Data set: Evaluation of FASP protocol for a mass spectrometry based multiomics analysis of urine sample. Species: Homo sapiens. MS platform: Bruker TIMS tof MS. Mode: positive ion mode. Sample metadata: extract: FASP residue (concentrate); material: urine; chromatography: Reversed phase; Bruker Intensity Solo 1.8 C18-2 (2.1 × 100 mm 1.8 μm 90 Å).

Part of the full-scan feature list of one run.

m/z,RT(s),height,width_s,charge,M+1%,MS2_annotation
805.5480,1050,1.7e4,66,-,-,
732.5474,1050,1.4e4,103,-,-,
782.5612,1054,6.7e4,152,1,55,
184.0717,1054,5.2e4,2,-,-,
780.5445,1054,5.1e4,97,-,-,C42H80NNaO8P+
804.5444,1054,4.3e4,51,-,-,C44H80NNaO8P+
808.5758,1054,1.7e4,99,1,46,C44H84NNaO8P+
806.5579,1054,1.6e4,69,-,-,
754.5294,1054,1.3e4,60,1,50,
835.6588,1054,1.2e4,27,1,43,
487.3567,1056,1.2e4,19,1,34,
443.3307,1058,1.6e4,19,1,27,
399.3049,1060,1.7e4,19,-,-,
355.2791,1064,1.4e4,18,1,28,
256.2615,1074,4.9e4,11,1,18,C16H34NO+
781.5484,1075,2.4e4,92,-,-,
282.2769,1088,1.5e5,10,1,25,C18H36NO+
304.2587,1088,2.2e4,9,1,24,
413.3204,1102,1.2e4,29,1,31,
457.3462,1103,1.3e4,24,-,-,
442.4034,1113,2.9e4,153,1,35,
523.3196,1125,1.4e4,7,1,33,
406.3256,1128,2.8e4,11,1,27,C23H45NNaO3+
633.1440,1142,1.2e4,6,1,55,
471.1010,1150,1.2e4,9,1,25,
708.5043,1191,1.4e4,51,-,-,
413.2622,1196,3.4e4,10,-,-,
707.1617,1202,1.4e4,10,1,70,
685.4287,1217,7.9e4,44,1,47,
465.3877,1229,2.0e4,75,-,-,
419.2726,1229,1.4e4,84,-,-,
375.2469,1234,1.9e4,67,-,-,
464.3848,1237,5.9e4,102,-,-,
338.3384,1248,4.6e4,11,1,26,C22H44NO+
704.5598,1251,1.3e4,63,-,-,
703.5561,1260,2.7e4,64,-,-,
226.9492,1266,1.1e5,2,-,-,
780.5430,1266,1.0e5,3,1,49,
362.9224,1266,5.1e4,2,-,-,
430.9090,1266,4.6e4,2,-,-,
90.9757,1266,2.6e4,2,-,-,
242.9227,1266,2.2e4,2,-,-,
848.5296,1266,2.1e4,2,1,53,
158.9624,1266,2.1e4,2,-,-,
634.8697,1266,1.8e4,3,-,-,
758.5613,1267,1.1e5,4,1,44,
478.3246,1267,1.9e4,3,1,24,
